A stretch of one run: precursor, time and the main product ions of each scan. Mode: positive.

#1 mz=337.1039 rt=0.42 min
strong (>30%): 337.1033
medium (5-30%): 223.9200 272.8564 307.1448 294.9309 149.0593 109.9866 277.8195 133.0428 206.8842

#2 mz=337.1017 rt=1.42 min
strong (>30%): 337.1003
medium (5-30%): 261.0287 129.0474 331.2110 302.9435 280.9922 164.9201 261.0998 248.9412 253.0073

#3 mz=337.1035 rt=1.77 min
strong (>30%): 337.1029
medium (5-30%): 263.0431 265.9540 222.1112 85.0597 236.1134 261.8750 264.9190 311.9009 241.0538

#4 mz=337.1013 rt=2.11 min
strong (>30%): 337.1043
medium (5-30%): 203.9132 152.0989 239.8761 318.3700 166.0008 253.0429 330.9723 277.0888 252.9551

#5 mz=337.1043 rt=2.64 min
strong (>30%): 337.1064
medium (5-30%): 278.9993 172.9452 275.0262 282.9169 290.0163 224.0431 255.0756 90.0518 164.8699

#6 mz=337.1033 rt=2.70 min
strong (>30%): 337.1045
medium (5-30%): 269.9383 191.0530 331.0389 255.7407 313.9310 296.0294 177.9882 233.0435 294.8894

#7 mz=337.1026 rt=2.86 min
strong (>30%): 337.0999
medium (5-30%): 223.0099 219.9779 255.0496 148.0437 211.9742 85.0279 212.9182 279.9717 335.2508

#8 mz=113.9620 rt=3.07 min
strong (>30%): 113.9618 90.9474
medium (5-30%): 100.9422 108.9569 104.0296

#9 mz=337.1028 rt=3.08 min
strong (>30%): 337.1043
medium (5-30%): 315.9468 291.2186 297.9216 299.0112 119.0087 256.8905 279.8983 293.1070 227.0369

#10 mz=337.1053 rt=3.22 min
strong (>30%): 337.1012
medium (5-30%): 303.1580 324.0851 246.9990 323.2390 190.9438 307.1315 211.0876 281.1004 287.0264

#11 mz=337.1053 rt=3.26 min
strong (>30%): 337.1048
medium (5-30%): 238.1265 313.2151 210.8944 282.8345 331.2104 205.0106 284.9219 296.1465 275.9794

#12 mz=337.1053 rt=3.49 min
strong (>30%): 337.1034
medium (5-30%): 269.1055 330.7775 125.0333 240.9600 271.9532 257.0830 143.0856 269.9529 297.1017

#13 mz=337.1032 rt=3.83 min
strong (>30%): 261.0683 325.3940 224.1360 291.0018 238.9048 288.7237 245.0342 255.9937 330.9732 83.0852

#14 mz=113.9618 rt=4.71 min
strong (>30%): 113.9616
medium (5-30%): 108.9561 101.9773 90.9465

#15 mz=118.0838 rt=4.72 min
strong (>30%): 118.0840

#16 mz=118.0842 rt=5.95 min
strong (>30%): 118.0838
medium (5-30%): 118.1150

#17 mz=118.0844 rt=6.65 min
strong (>30%): 118.0862
medium (5-30%): 115.5027 98.5100 113.9628

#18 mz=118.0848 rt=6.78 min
strong (>30%): 118.0844
medium (5-30%): 101.0580

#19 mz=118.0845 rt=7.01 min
strong (>30%): 118.0846
medium (5-30%): 100.0392 98.0158
weak (<5%): 92.9478

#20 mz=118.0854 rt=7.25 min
strong (>30%): 118.0845
medium (5-30%): 76.9371

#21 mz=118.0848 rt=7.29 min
strong (>30%): 118.0853
medium (5-30%): 107.5130 107.0241
weak (<5%): 90.5016

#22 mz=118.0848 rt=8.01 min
strong (>30%): 118.0836
medium (5-30%): 76.9289

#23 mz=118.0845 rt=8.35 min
strong (>30%): 118.0834
medium (5-30%): 99.0629

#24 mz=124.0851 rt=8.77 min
strong (>30%): 124.0857
medium (5-30%): 84.9591 115.9606

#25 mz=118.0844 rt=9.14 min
strong (>30%): 118.0848
medium (5-30%): 94.9512 106.0124 76.9260

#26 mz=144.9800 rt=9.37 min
strong (>30%): 121.9647 144.9812 131.9597
medium (5-30%): 133.9564 123.9633 131.9407

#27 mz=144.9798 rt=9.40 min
strong (>30%): 121.9651 144.9806
medium (5-30%): 131.9572 84.9573 102.0664 121.9927 133.9768

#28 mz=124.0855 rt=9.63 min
strong (>30%): 124.0854
weak (<5%): 119.0307

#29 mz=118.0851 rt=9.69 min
strong (>30%): 118.0848
medium (5-30%): 117.9613

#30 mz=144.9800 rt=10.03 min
strong (>30%): 121.9636 144.9791
medium (5-30%): 131.9598 124.0166 131.9374 84.9633
weak (<5%): 133.9596 123.9618 122.0487

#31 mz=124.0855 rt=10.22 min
strong (>30%): 124.0867
medium (5-30%): 113.0025 83.0592 115.9607

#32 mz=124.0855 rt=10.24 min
strong (>30%): 124.0844
medium (5-30%): 84.9577

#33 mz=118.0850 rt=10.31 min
strong (>30%): 118.0847
medium (5-30%): 94.9418 97.0152

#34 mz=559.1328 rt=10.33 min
strong (>30%): 559.1314
medium (5-30%): 444.9361 527.8687 157.0147 225.0945 301.0576 252.9359 254.9480 286.0093
weak (<5%): 282.0612

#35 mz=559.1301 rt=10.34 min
strong (>30%): 559.1296
medium (5-30%): 433.8138 213.0075 373.0987 225.0307 305.0101 429.0295 225.0646 502.7918
weak (<5%): 227.0398

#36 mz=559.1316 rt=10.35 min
strong (>30%): 559.1302
medium (5-30%): 373.1001
weak (<5%): 371.0969 385.0796 80.9455 520.8510 180.9935 213.9794 499.8029 223.0626

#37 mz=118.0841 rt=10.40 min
strong (>30%): 118.0832 117.9578

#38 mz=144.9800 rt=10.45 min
strong (>30%): 121.9643
medium (5-30%): 131.9583 144.9801 84.9665 123.9671 122.9692

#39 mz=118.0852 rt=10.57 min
strong (>30%): 118.0831
medium (5-30%): 94.9401 107.0169

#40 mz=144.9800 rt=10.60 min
strong (>30%): 121.9646 144.9807
medium (5-30%): 131.9600 123.9599 122.9677
weak (<5%): 84.9591 103.9560 131.9345

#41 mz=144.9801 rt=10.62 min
strong (>30%): 121.9641 131.9594 144.9761
medium (5-30%): 123.9599 122.9649
weak (<5%): 103.9655

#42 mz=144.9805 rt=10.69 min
strong (>30%): 121.9638 144.9775
medium (5-30%): 123.9620 131.9569 135.9769

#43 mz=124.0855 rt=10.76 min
strong (>30%): 124.0857
medium (5-30%): 123.9626 124.0335 123.0906

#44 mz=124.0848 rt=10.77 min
strong (>30%): 124.0863
medium (5-30%): 115.9605

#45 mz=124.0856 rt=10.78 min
strong (>30%): 124.0858
weak (<5%): 84.0420

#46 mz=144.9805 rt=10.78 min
strong (>30%): 121.9639 144.9794
medium (5-30%): 131.9608
weak (<5%): 123.9578 133.9578

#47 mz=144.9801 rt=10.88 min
strong (>30%): 121.9631
medium (5-30%): 144.9782 131.9564 123.9659 108.9421

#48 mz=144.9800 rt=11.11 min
strong (>30%): 121.9638 144.9824
medium (5-30%): 123.9645 131.9590
weak (<5%): 85.0308

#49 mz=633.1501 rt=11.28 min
strong (>30%): 633.1493
medium (5-30%): 225.0583 356.0630 376.1069 228.0172 483.4221
weak (<5%): 373.1080 286.8368 343.1908 609.1813

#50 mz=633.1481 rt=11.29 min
strong (>30%): 633.1484
medium (5-30%): 371.0995 299.0919
weak (<5%): 267.0653 357.0662 299.0591 461.7656 184.8871 429.0841 508.9568

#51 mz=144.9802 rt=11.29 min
strong (>30%): 121.9640
medium (5-30%): 144.9803 131.9588 123.9616 133.9600
weak (<5%): 139.9705 115.9569

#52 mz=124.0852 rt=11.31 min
strong (>30%): 124.0864
medium (5-30%): 115.9649
weak (<5%): 83.0590

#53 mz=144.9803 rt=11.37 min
strong (>30%): 121.9638 144.9792
medium (5-30%): 131.9564
weak (<5%): 116.9706 123.9607 133.9553

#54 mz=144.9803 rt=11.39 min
strong (>30%): 121.9655 144.9803
medium (5-30%): 131.9613 123.9626
weak (<5%): 132.9638 135.9717

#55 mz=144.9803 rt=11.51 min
strong (>30%): 121.9640 144.9815 131.9597
medium (5-30%): 123.9633
weak (<5%): 80.9391 133.9713 139.9719

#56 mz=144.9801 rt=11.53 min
strong (>30%): 121.9639 131.9593 144.9818
medium (5-30%): 103.9434
weak (<5%): 133.9603 116.9721

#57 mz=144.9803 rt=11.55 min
strong (>30%): 121.9651 144.9802 131.9589
medium (5-30%): 123.9610

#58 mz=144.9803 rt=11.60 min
strong (>30%): 121.9645 144.9816
medium (5-30%): 131.9580
weak (<5%): 139.9698

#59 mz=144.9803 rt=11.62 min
strong (>30%): 121.9651 144.9789
medium (5-30%): 131.9646 133.9589 123.9648 80.9386
weak (<5%): 104.0426 103.9529 124.0417

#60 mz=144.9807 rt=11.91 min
strong (>30%): 121.9643 144.9792
medium (5-30%): 131.9591 123.9617
weak (<5%): 133.9524 103.9553 122.9663

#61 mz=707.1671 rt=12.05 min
strong (>30%): 707.1666
medium (5-30%): 299.0824 507.8571
weak (<5%): 372.1146 184.8816 297.0847 435.0746 703.4929 363.2397 186.8961

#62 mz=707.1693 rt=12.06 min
strong (>30%): 707.1692
weak (<5%): 616.1108 298.0796 226.0442 140.0666 227.0242 289.0045 190.9985 280.1528 692.0361

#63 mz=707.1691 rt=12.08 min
strong (>30%): 707.1755
medium (5-30%): 317.9226 698.6181 281.1898 317.1264 371.1081 184.8885 431.0778 227.0262 349.8220

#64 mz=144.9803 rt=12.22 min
strong (>30%): 121.9641
medium (5-30%): 144.9800 131.9594 123.9647
weak (<5%): 121.9241 133.9570

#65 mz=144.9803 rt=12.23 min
strong (>30%): 121.9643 144.9812
medium (5-30%): 131.9594 123.9641
weak (<5%): 132.9689

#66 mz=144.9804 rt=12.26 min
strong (>30%): 121.9645
medium (5-30%): 144.9799 131.9604 123.9636
weak (<5%): 133.9562 122.9722

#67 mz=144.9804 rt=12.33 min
strong (>30%): 121.9647 144.9812
medium (5-30%): 131.9602
weak (<5%): 133.9583

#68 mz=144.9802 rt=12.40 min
strong (>30%): 121.9639
medium (5-30%): 144.9793 131.9597 123.9616
weak (<5%): 121.9353

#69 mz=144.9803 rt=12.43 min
strong (>30%): 121.9646
medium (5-30%): 144.9809 131.9596 123.9627
weak (<5%): 133.9572 122.0679 121.9892

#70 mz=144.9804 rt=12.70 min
strong (>30%): 121.9643
medium (5-30%): 144.9809 131.9595 123.9623
weak (<5%): 133.9543

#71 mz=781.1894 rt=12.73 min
strong (>30%): 781.1873
medium (5-30%): 371.0971 207.0311
weak (<5%): 189.0432 445.1938 301.0594 331.1128 446.1270 425.7255 298.1043

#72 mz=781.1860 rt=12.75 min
strong (>30%): 781.1890
medium (5-30%): 356.0726
weak (<5%): 299.0642 298.0854 372.1122 446.1150 297.0689 779.4975 226.0471 266.0176

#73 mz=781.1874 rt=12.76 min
strong (>30%): 781.1913
medium (5-30%): 373.0947 167.0526 355.0600 300.9655 341.0977 181.0841 162.9076 180.9375 568.8363

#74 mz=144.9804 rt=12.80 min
strong (>30%): 121.9645 144.9805
medium (5-30%): 131.9597
weak (<5%): 123.9641

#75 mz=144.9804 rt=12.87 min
strong (>30%): 121.9645
medium (5-30%): 144.9808 131.9609 123.9634

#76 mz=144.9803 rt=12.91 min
strong (>30%): 121.9639
medium (5-30%): 144.9801 131.9588 123.9621
weak (<5%): 133.9586

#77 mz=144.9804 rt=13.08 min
strong (>30%): 121.9644 144.9799
medium (5-30%): 131.9602 123.9635

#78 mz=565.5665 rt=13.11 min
strong (>30%): 282.2757 310.3106 565.5709
medium (5-30%): 327.3336 311.3105 299.3032 309.3253 283.2800 281.2919 282.2412

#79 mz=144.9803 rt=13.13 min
strong (>30%): 121.9641 144.9802
medium (5-30%): 131.9601 123.9634

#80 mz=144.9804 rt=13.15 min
strong (>30%): 121.9643
medium (5-30%): 144.9801 131.9604 123.9638

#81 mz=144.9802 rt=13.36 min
strong (>30%): 121.9642
medium (5-30%): 144.9791 131.9583 123.9640
weak (<5%): 133.9602

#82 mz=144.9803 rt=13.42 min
strong (>30%): 121.9640 144.9794
medium (5-30%): 131.9598 123.9612
weak (<5%): 121.9403 133.9601

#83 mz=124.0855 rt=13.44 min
strong (>30%): 124.0853
medium (5-30%): 83.0587

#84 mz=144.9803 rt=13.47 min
strong (>30%): 121.9646
medium (5-30%): 144.9805 131.9608 123.9630

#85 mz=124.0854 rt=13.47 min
strong (>30%): 124.0859
weak (<5%): 83.0620 84.0478

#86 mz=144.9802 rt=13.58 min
strong (>30%): 121.9641 144.9792
medium (5-30%): 131.9595 123.9619

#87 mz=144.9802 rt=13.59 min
strong (>30%): 121.9645
medium (5-30%): 144.9799 131.9604 123.9629

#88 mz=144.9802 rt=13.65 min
strong (>30%): 121.9645
medium (5-30%): 144.9798 131.9593 123.9619

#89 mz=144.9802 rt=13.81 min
strong (>30%): 121.9650 144.9798
medium (5-30%): 131.9595
weak (<5%): 123.9619 133.9631

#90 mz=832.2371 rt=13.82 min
strong (>30%): 355.0677 832.2383 239.0911 357.0674 299.0516 344.9768 356.0730
medium (5-30%): 240.0937 149.0431 429.0859

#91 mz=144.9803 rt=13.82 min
strong (>30%): 121.9642
medium (5-30%): 144.9793 131.9601 123.9633
weak (<5%): 133.9585

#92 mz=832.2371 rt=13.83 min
strong (>30%): 355.0709 239.0943 359.0269 344.9744
medium (5-30%): 225.0400 301.0698 281.0541 416.0360 221.0888 580.1185

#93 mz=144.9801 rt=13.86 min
strong (>30%): 121.9636
medium (5-30%): 144.9812 131.9592 123.9629

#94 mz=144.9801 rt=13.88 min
strong (>30%): 121.9642
medium (5-30%): 131.9604 144.9809 123.9632

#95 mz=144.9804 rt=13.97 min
strong (>30%): 121.9642 144.9808
medium (5-30%): 131.9610 123.9631

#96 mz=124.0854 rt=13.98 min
strong (>30%): 124.0854
weak (<5%): 95.0464 107.0568 83.0594 84.0635 84.0453 105.9591 106.0694

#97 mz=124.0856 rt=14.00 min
strong (>30%): 124.0863
weak (<5%): 83.0608 82.0697

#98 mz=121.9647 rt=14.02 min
strong (>30%): 121.9644
weak (<5%): 116.9715

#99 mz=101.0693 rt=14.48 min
strong (>30%): 101.0697
medium (5-30%): 84.0868

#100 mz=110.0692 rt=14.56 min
strong (>30%): 110.0687
medium (5-30%): 108.5180
weak (<5%): 92.9996

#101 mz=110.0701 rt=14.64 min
strong (>30%): 110.0690 97.0100 88.0031
medium (5-30%): 106.0148 98.0090 83.9970 78.9964 95.0597 89.0014 79.9923

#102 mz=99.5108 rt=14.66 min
strong (>30%): 97.0077 88.0035
medium (5-30%): 98.0065 88.9980
weak (<5%): 83.9929 91.0079 78.9999 83.0837 74.9365

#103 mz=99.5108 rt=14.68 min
strong (>30%): 97.0073 88.0027 98.0051
medium (5-30%): 78.9987 88.9997
weak (<5%): 97.9471 83.9958 74.9362 97.0509 92.9458

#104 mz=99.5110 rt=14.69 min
strong (>30%): 97.0079 88.0034 98.0052
medium (5-30%): 87.0033
weak (<5%): 79.0166 93.0013 78.9983 89.0023

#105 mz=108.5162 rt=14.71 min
strong (>30%): 87.0027 96.0092
medium (5-30%): 105.0113 77.9973 98.0117 85.0506 88.0018 97.0253 88.0233 106.0324

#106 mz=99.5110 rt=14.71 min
strong (>30%): 97.0080 88.0027 98.0056 87.0034
medium (5-30%): 78.9988 97.9665 88.0210 74.9422 91.9646 96.0061

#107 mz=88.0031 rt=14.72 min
strong (>30%): 86.0067 77.9974 81.9943 88.0031

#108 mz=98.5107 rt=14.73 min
strong (>30%): 87.0036 96.0083 97.0078
medium (5-30%): 86.0050 77.9994
weak (<5%): 87.9989 79.0187 78.9987 88.0231 89.0023

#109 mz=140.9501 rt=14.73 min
strong (>30%): 140.9502
medium (5-30%): 118.9634 113.9647 117.9352 118.9387 131.0277 130.9623
weak (<5%): 88.9313 131.9702 128.9528

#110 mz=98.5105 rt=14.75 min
strong (>30%): 87.0030 96.0074
medium (5-30%): 97.0092 88.0026 77.9971
weak (<5%): 81.9972 90.9469 79.0155 89.9657 78.9963

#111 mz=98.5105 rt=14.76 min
strong (>30%): 87.0024 96.0082
medium (5-30%): 77.9971 97.0085 90.9458 88.0020 89.9629
weak (<5%): 87.1035 88.0267 92.9513

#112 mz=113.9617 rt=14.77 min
strong (>30%): 113.9618 90.9461
medium (5-30%): 108.9568 100.9417
weak (<5%): 91.0001 108.0075 102.0076 100.0068 99.0056 107.9886

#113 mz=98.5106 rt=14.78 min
strong (>30%): 87.0024 96.0084
medium (5-30%): 97.0069 88.0031 77.9983
weak (<5%): 90.9436 86.0059 82.9952 89.9617

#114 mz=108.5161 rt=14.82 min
strong (>30%): 87.0027 96.0071
medium (5-30%): 97.0285 106.0278 77.9987 90.9460 95.0223 99.9455 85.0065

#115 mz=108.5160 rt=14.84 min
strong (>30%): 87.0025 96.0085 77.9980
medium (5-30%): 97.0263 86.0053 105.0136 90.9459 106.0334
weak (<5%): 97.9899 99.9472

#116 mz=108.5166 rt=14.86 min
strong (>30%): 87.0029 96.0076
medium (5-30%): 97.0262 105.0111 86.0055 77.9947 98.0142
weak (<5%): 88.0197 96.9976 87.0232

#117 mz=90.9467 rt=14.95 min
strong (>30%): 87.0029
medium (5-30%): 90.9476 77.9963 88.0016 89.0036 86.0037 79.9929 79.9425 81.9319 87.1066

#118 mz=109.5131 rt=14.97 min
strong (>30%): 87.0028
medium (5-30%): 88.0035 96.0082 99.9490 99.0138 77.9972 86.0032 90.9462 97.0092
weak (<5%): 82.9943

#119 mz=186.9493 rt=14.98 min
strong (>30%): 118.9400 146.9632 105.9337 136.9511 181.9431 135.9448 128.9480 163.9389 117.9327 90.9443

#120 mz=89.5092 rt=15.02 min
strong (>30%): 87.0022 88.0045
medium (5-30%): 77.9976 79.9983 76.9214 86.0033
weak (<5%): 74.9364

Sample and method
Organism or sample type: Citrus medica
Acquired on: maXis 4G
Preparation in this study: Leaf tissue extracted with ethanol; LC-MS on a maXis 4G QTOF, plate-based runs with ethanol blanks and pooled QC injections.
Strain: Citron
Extract: ethanol
Material: leaf
Data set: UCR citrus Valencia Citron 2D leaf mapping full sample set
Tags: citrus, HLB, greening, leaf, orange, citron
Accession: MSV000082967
